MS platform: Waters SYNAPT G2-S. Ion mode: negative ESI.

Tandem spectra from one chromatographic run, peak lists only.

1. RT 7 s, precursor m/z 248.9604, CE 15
135.915 | 100; 134.061 | 82; 146.992 | 82; 136.921 | 76; 152.916 | 65; 242.749 | 59; 112.984 | 56; 232.200 | 50

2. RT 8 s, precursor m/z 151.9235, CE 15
128.306 | 100

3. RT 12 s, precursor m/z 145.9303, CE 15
132.009 | 100

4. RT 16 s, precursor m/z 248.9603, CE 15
60.087 | 100; 185.172 | 60; 116.944 | 52; 179.021 | 49; 135.914 | 35

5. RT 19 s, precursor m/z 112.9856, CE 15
99.928 | 100

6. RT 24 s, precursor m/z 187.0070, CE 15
107.051 | 100; 170.217 | 27

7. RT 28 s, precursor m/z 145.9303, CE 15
132.034 | 100

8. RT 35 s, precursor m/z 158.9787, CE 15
114.987 | 100; 115.990 | 91; 72.003 | 35; 86.994 | 33

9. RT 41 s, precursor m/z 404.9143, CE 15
92.929 | 100; 234.869 | 58; 94.926 | 43; 113.861 | 39; 294.825 | 33; 278.860 | 28; 176.908 | 27; 314.815 | 26
323.843 | 26; 234.860 | 25

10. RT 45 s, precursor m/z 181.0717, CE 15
113.037 | 100; 96.958 | 97; 121.478 | 50; 122.934 | 47

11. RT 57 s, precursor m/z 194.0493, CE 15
194.049 | 100; 96.961 | 78; 98.955 | 47; 151.888 | 22; 79.957 | 19; 152.896 | 19; 162.836 | 18

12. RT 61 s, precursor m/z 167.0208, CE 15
167.018 | 100; 96.021 | 41; 123.009 | 18; 97.004 | 14

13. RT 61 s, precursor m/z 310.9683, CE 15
111.009 | 100; 191.020 | 32; 191.016 | 11; 87.009 | 8; 118.942 | 5; 67.020 | 4; 112.012 | 4; 129.019 | 4
173.012 | 3; 85.029 | 3

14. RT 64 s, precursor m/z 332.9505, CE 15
96.960 | 100; 111.007 | 45; 87.010 | 42; 228.938 | 41; 111.011 | 39; 118.942 | 36; 156.959 | 33; 131.081 | 29
215.984 | 28; 216.909 | 28

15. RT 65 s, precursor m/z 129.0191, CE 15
128.038 | 100

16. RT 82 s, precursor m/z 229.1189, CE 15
152.071 | 100; 150.058 | 32; 122.039 | 28; 122.035 | 24; 153.017 | 17; 147.892 | 16; 96.962 | 14; 145.098 | 11
147.034 | 11; 107.037 | 10

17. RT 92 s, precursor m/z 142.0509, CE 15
134.720 | 100; 104.662 | 56; 142.050 | 56

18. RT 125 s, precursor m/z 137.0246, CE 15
93.036 | 100; 108.022 | 16; 124.041 | 8

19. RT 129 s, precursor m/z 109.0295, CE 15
109.030 | 100; 109.026 | 90; 91.017 | 22

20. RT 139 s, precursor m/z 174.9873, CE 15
93.034 | 100; 94.038 | 53; 162.021 | 12; 96.961 | 11

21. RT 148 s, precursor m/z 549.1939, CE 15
151.039 | 100; 230.995 | 81; 295.129 | 79; 287.022 | 60; 163.076 | 53; 207.064 | 53; 518.225 | 48; 222.124 | 42
240.133 | 35; 145.061 | 27

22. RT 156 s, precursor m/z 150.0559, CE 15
131.951 | 100

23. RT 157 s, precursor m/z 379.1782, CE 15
379.178 | 100; 361.167 | 6; 96.960 | 2; 362.171 | 1; 193.036 | 1

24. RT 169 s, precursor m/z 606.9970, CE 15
187.007 | 100; 397.002 | 27; 107.050 | 13; 188.010 | 8; 189.004 | 5; 79.957 | 4; 398.006 | 4; 398.997 | 3
80.965 | 2; 399.005 | 1

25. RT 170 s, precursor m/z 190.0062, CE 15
107.050 | 100; 108.053 | 17; 109.055 | 11; 105.036 | 2; 190.006 | 2; 81.952 | 1; 81.961 | 1

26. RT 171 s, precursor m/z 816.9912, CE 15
187.007 | 100; 397.001 | 55; 107.051 | 10; 188.010 | 8; 398.004 | 6; 398.999 | 5; 816.991 | 2; 189.003 | 2
189.014 | 2; 79.958 | 2

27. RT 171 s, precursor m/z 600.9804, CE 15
361.111 | 100; 333.011 | 91; 187.007 | 88; 521.023 | 75; 441.066 | 70; 522.025 | 37; 412.968 | 32; 600.978 | 26
523.021 | 22; 362.113 | 21

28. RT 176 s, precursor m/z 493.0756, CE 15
319.189 | 100; 187.007 | 30; 320.195 | 17; 113.024 | 8; 107.050 | 4; 85.029 | 3; 188.007 | 3; 99.008 | 2
175.023 | 2; 275.198 | 2

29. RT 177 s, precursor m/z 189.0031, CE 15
107.050 | 100; 108.054 | 91; 109.055 | 8; 189.001 | 7; 81.953 | 6; 106.043 | 3; 94.032 | 2; 79.957 | 2

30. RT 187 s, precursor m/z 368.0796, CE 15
288.123 | 100; 368.078 | 20; 289.126 | 16; 208.099 | 14; 135.045 | 11; 146.036 | 10; 290.129 | 7; 244.098 | 5
131.052 | 5; 145.029 | 4

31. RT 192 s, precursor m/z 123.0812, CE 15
72.425 | 100; 87.730 | 61

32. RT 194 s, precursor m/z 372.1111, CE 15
292.155 | 100; 372.111 | 48; 135.045 | 29; 293.159 | 14; 191.071 | 8; 155.107 | 6; 222.112 | 4; 193.085 | 3
113.025 | 2; 290.139 | 2

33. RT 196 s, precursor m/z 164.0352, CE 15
85.358 | 100

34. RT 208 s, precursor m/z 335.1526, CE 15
335.153 | 100; 182.029 | 13; 225.867 | 12; 318.146 | 12; 243.880 | 11; 168.062 | 9; 145.061 | 7; 227.033 | 7
266.053 | 6; 290.140 | 6

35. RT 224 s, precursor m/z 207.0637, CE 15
107.015 | 100; 191.109 | 76; 126.998 | 74; 142.124 | 74; 161.061 | 71; 123.080 | 56; 109.029 | 47; 207.065 | 44
148.112 | 41; 198.781 | 41

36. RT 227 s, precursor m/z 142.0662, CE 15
142.070 | 100; 60.325 | 85; 116.053 | 52; 59.991 | 45

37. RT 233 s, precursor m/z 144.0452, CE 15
144.045 | 100; 143.892 | 37

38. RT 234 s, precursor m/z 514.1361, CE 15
272.128 | 100; 273.131 | 21; 514.137 | 16; 159.045 | 5; 274.135 | 3; 447.221 | 3; 241.000 | 2; 434.173 | 2
230.119 | 2; 146.035 | 2

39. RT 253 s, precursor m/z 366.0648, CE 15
96.045 | 100; 161.061 | 56; 288.125 | 44; 286.112 | 31; 232.042 | 27; 146.037 | 24; 188.045 | 24; 216.065 | 23
66.034 | 23; 141.092 | 21

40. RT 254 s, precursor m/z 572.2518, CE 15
572.252 | 100; 96.960 | 10; 209.080 | 2; 544.312 | 2; 259.094 | 1; 207.918 | 1; 331.118 | 1; 185.118 | 1
316.091 | 1; 163.077 | 1

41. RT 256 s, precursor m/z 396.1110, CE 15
209.079 | 100; 194.119 | 35; 396.111 | 34; 141.092 | 21; 113.024 | 13; 163.074 | 10; 195.120 | 10; 316.155 | 10
179.112 | 8; 79.958 | 7

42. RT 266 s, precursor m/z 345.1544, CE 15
345.152 | 100; 85.029 | 40; 71.013 | 21; 305.062 | 21; 258.771 | 19; 225.783 | 18; 252.115 | 18; 215.821 | 15
278.288 | 15; 145.033 | 15

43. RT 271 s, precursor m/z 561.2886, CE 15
269.150 | 100; 127.051 | 18; 561.288 | 18; 145.062 | 17; 270.153 | 16; 207.150 | 14; 251.140 | 8; 140.108 | 3
208.153 | 3; 225.159 | 3

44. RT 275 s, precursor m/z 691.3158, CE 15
345.155 | 100; 346.158 | 15; 347.161 | 2; 113.024 | 2

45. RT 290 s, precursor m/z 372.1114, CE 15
292.155 | 100; 372.115 | 30; 135.046 | 21; 293.158 | 19; 197.119 | 8; 191.070 | 8; 147.081 | 7; 101.940 | 6
309.704 | 5; 70.062 | 5

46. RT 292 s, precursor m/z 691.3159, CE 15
345.155 | 100; 346.158 | 19; 113.025 | 3; 347.162 | 3

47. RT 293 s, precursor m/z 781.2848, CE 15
713.298 | 100; 345.155 | 83; 346.156 | 26; 714.303 | 26; 411.076 | 12; 715.311 | 10; 414.146 | 9; 113.025 | 7
413.068 | 7; 330.102 | 7

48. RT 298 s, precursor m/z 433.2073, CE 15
256.063 | 100; 122.032 | 84; 257.082 | 79; 345.126 | 75; 351.078 | 63; 159.032 | 60; 192.145 | 58; 221.046 | 56
267.055 | 51; 249.108 | 49

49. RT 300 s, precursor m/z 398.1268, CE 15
318.171 | 100; 398.127 | 44; 319.174 | 20; 148.054 | 10; 217.087 | 10; 161.062 | 4; 234.113 | 3; 147.045 | 2
189.093 | 2; 218.093 | 2

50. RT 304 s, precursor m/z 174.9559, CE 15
84.962 | 100; 113.630 | 53; 118.966 | 40; 135.082 | 40; 88.138 | 35; 124.429 | 35

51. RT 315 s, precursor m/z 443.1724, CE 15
443.173 | 100; 96.959 | 5; 169.042 | 4; 271.186 | 3; 233.872 | 3; 204.074 | 2; 338.064 | 2; 85.030 | 2
282.125 | 2; 184.174 | 2

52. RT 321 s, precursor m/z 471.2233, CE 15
273.132 | 100; 399.237 | 48; 161.059 | 41; 428.137 | 38; 271.121 | 38; 247.038 | 31; 260.126 | 29; 299.108 | 28
295.154 | 27; 272.132 | 22

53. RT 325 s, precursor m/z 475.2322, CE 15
205.089 | 100; 359.218 | 91; 187.011 | 87; 263.134 | 84; 475.235 | 82; 260.875 | 73; 153.095 | 71; 304.096 | 71
271.874 | 67; 272.026 | 65

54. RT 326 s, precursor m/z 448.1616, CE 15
303.092 | 100; 96.969 | 68; 297.021 | 65; 117.020 | 58; 205.088 | 48; 188.080 | 46; 124.017 | 41; 145.934 | 41
213.855 | 41; 401.221 | 38

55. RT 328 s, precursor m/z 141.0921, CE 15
132.471 | 100; 63.732 | 89

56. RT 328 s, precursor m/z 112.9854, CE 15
99.925 | 100

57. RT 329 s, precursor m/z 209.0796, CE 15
165.018 | 100; 192.895 | 59

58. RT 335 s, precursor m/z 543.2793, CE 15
543.279 | 100; 113.024 | 2; 337.239 | 2; 525.270 | 1; 85.029 | 1; 75.010 | 1; 425.253 | 1; 320.098 | 1
461.141 | 1; 451.266 | 1

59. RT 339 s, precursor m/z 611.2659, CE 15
565.262 | 100; 543.279 | 47; 566.264 | 37; 544.274 | 22; 320.097 | 17; 535.252 | 17; 611.266 | 13; 544.288 | 12
505.242 | 9; 596.313 | 8

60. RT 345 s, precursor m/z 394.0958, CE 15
314.141 | 100; 315.146 | 23; 349.087 | 14; 394.094 | 14; 303.159 | 12; 304.173 | 10; 317.139 | 8; 264.718 | 8
148.054 | 8; 348.194 | 8

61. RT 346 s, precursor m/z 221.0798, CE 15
132.903 | 100

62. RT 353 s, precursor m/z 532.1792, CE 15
464.181 | 100; 238.087 | 72; 113.025 | 71; 337.117 | 61; 339.198 | 57; 221.080 | 53; 469.364 | 53; 292.170 | 49
328.150 | 49; 418.973 | 49

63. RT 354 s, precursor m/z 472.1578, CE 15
167.021 | 100; 168.023 | 27; 297.205 | 15; 124.016 | 15; 113.025 | 10; 427.191 | 8; 429.197 | 6; 298.212 | 5
429.211 | 5; 409.169 | 5

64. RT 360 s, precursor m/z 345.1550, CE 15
264.160 | 100; 140.109 | 15; 265.163 | 13; 162.021 | 12; 122.038 | 11; 135.047 | 10; 230.023 | 10; 329.060 | 9
124.008 | 9; 129.024 | 8

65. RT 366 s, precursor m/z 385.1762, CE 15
96.960 | 100; 98.956 | 63; 211.135 | 20; 98.966 | 17; 113.024 | 17; 79.956 | 13; 97.958 | 8; 213.153 | 8
171.087 | 6; 245.166 | 6

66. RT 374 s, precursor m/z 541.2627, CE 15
541.263 | 100; 335.222 | 2; 275.202 | 2; 113.024 | 1; 510.240 | 1; 85.030 | 1; 336.227 | 1; 334.211 | 1

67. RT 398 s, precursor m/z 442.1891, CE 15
442.189 | 100; 264.090 | 18; 374.066 | 12; 424.178 | 10; 333.205 | 6; 265.181 | 4; 177.093 | 4; 267.159 | 3
96.960 | 3; 267.200 | 2

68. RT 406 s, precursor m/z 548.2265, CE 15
548.226 | 100; 96.960 | 6; 113.024 | 3; 118.942 | 3; 483.262 | 1; 413.200 | 1; 426.716 | 1; 114.026 | 1
529.262 | 1; 451.209 | 1

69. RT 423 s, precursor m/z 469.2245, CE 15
469.225 | 100; 96.960 | 8

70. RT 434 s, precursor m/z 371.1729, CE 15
371.172 | 100; 96.960 | 25; 98.956 | 15; 97.960 | 1; 369.171 | 1

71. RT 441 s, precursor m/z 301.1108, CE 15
124.005 | 100; 301.107 | 97; 222.159 | 90; 221.152 | 79; 132.970 | 67; 257.110 | 46; 184.859 | 44; 220.145 | 44
221.159 | 39; 80.965 | 36

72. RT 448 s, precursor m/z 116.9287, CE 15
99.925 | 100; 102.931 | 20; 100.935 | 18; 53.040 | 10; 83.931 | 10; 100.925 | 8; 116.928 | 8; 52.921 | 8

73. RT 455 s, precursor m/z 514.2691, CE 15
433.314 | 100; 514.274 | 60; 514.262 | 32; 434.316 | 29; 432.307 | 16; 432.315 | 8; 387.308 | 5; 337.239 | 4
389.326 | 3; 467.269 | 3

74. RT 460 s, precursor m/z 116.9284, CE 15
99.927 | 100; 116.927 | 71

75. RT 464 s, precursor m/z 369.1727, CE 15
369.173 | 100; 245.117 | 57; 150.102 | 21; 197.155 | 14; 197.161 | 10; 168.996 | 8; 199.009 | 8; 237.078 | 8
208.048 | 7; 227.042 | 7

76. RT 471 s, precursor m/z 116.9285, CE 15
99.926 | 100; 116.928 | 29; 101.923 | 14

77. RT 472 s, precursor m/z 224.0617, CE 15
96.962 | 100; 161.908 | 76; 182.041 | 29; 138.018 | 27; 183.141 | 26; 75.883 | 24; 143.051 | 24; 206.062 | 20
117.024 | 18

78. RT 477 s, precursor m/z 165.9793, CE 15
134.007 | 100; 165.979 | 52

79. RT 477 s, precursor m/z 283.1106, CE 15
283.111 | 100; 267.078 | 57; 251.049 | 44; 268.088 | 36; 166.868 | 30; 159.082 | 25; 170.121 | 19; 209.046 | 18
252.056 | 17; 253.053 | 17

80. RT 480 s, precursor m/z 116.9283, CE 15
99.926 | 100; 116.929 | 38; 93.239 | 9; 100.115 | 8

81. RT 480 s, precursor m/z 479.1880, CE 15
253.865 | 100; 206.896 | 94; 298.813 | 92; 381.284 | 85; 235.031 | 74; 173.089 | 68; 196.870 | 60; 251.237 | 60
424.695 | 60; 207.906 | 57

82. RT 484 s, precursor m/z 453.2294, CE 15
453.230 | 100; 96.961 | 15; 112.987 | 4; 211.885 | 4; 154.895 | 3; 434.262 | 3; 274.789 | 3; 350.005 | 3
362.799 | 3; 138.893 | 3

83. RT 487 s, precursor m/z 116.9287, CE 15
99.926 | 100; 64.080 | 17; 116.927 | 15; 58.996 | 14; 101.923 | 14

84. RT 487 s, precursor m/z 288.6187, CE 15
124.008 | 100; 96.960 | 53; 244.894 | 41; 183.966 | 22; 273.115 | 21; 106.979 | 20; 79.957 | 19; 106.984 | 19
118.908 | 18; 141.093 | 17

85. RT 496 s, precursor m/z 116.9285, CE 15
99.926 | 100; 100.926 | 55; 116.930 | 26; 101.923 | 19; 51.909 | 12

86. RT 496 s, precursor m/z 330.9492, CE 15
196.943 | 100; 134.008 | 97; 267.005 | 58; 190.028 | 44; 314.154 | 41; 330.951 | 34; 297.862 | 33; 197.947 | 29
298.976 | 27; 135.012 | 24

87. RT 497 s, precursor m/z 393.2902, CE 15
325.184 | 100; 325.174 | 40; 326.189 | 33; 321.060 | 31; 183.012 | 26; 185.025 | 21; 132.904 | 19; 245.832 | 19
184.015 | 18; 117.099 | 14

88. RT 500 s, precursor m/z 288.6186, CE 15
288.620 | 100; 215.987 | 17; 96.959 | 13; 236.565 | 13; 79.957 | 11

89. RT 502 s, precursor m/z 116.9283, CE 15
99.925 | 100; 99.929 | 50; 51.447 | 26; 116.930 | 14; 64.695 | 13; 63.527 | 10

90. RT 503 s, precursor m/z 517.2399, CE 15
449.253 | 100; 450.258 | 26; 517.240 | 13; 451.259 | 6; 431.242 | 2; 113.023 | 2; 85.030 | 2; 331.226 | 1

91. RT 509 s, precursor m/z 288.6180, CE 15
117.932 | 100; 96.955 | 78; 211.033 | 78; 188.018 | 59; 200.030 | 54; 211.071 | 51; 106.979 | 46; 182.150 | 44
100.935 | 37

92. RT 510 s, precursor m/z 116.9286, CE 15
99.925 | 100; 116.931 | 30; 96.888 | 29; 87.104 | 25; 100.076 | 12; 78.109 | 10

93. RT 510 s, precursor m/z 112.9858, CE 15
99.926 | 100; 100.133 | 63; 67.211 | 30

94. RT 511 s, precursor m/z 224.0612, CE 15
54.825 | 100; 208.863 | 61; 67.236 | 47; 64.127 | 44; 186.385 | 44; 179.146 | 42

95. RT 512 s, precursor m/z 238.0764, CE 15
132.905 | 100; 146.906 | 67; 150.914 | 41; 96.961 | 35; 148.038 | 23; 207.039 | 18; 131.907 | 17; 176.036 | 17
115.919 | 14

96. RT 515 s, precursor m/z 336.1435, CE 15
183.014 | 100; 197.026 | 35; 119.051 | 29; 244.201 | 21; 210.034 | 20; 321.890 | 16; 120.052 | 14; 135.079 | 13
177.169 | 13; 79.958 | 12

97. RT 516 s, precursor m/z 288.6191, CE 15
243.081 | 100; 156.870 | 77; 226.813 | 52; 166.051 | 43; 97.957 | 40; 149.888 | 40; 186.037 | 38

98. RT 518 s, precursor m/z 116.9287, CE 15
99.926 | 100; 113.101 | 29; 55.986 | 26; 104.134 | 23; 58.066 | 22; 116.932 | 18

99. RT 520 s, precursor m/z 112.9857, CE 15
99.926 | 100; 97.929 | 13; 100.932 | 11

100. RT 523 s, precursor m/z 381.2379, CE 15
112.985 | 100; 246.973 | 50; 173.892 | 49; 366.318 | 47; 381.232 | 47; 116.926 | 43; 223.895 | 37; 308.756 | 37
188.006 | 36; 218.229 | 33

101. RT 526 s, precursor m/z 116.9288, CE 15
99.927 | 100; 116.926 | 86; 116.932 | 42; 106.860 | 39; 100.134 | 30; 100.043 | 20; 57.984 | 18

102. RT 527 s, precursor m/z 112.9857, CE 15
99.927 | 100

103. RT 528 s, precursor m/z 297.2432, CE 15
183.012 | 100; 297.240 | 89; 117.034 | 53; 136.938 | 44; 198.040 | 41; 267.235 | 35; 184.019 | 32; 185.119 | 29
121.026 | 28; 253.088 | 26

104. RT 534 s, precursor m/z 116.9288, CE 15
116.928 | 100; 54.903 | 75; 99.926 | 73; 100.927 | 35

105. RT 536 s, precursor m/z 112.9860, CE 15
99.926 | 100

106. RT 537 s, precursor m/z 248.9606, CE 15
149.059 | 100; 144.903 | 83; 164.039 | 65; 131.063 | 60; 196.059 | 46

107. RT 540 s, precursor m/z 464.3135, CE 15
200.990 | 100; 397.222 | 90; 379.387 | 83; 102.934 | 80; 272.774 | 78; 113.025 | 71; 102.957 | 61; 266.863 | 61
452.829 | 61; 196.040 | 59

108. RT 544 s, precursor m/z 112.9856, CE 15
99.925 | 100; 100.935 | 37; 98.029 | 34

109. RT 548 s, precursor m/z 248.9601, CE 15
210.417 | 100

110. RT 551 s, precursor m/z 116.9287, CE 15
99.925 | 100; 116.928 | 32; 100.090 | 14; 100.064 | 13

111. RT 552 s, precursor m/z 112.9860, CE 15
99.925 | 100; 97.933 | 79

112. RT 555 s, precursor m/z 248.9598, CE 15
191.019 | 100; 123.895 | 59; 116.994 | 56; 205.162 | 44

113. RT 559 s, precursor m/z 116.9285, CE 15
116.929 | 100; 99.925 | 72; 100.121 | 22

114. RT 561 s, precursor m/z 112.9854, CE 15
99.927 | 100

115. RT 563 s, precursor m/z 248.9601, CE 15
116.921 | 100; 166.048 | 54; 112.985 | 49; 221.070 | 46; 156.866 | 41; 144.045 | 39

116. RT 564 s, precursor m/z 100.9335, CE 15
100.934 | 100; 99.924 | 50

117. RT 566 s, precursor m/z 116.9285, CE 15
99.927 | 100; 116.929 | 27; 101.929 | 8; 100.929 | 7

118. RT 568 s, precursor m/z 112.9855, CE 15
99.925 | 100; 99.930 | 46; 90.314 | 21; 99.531 | 12; 100.490 | 11
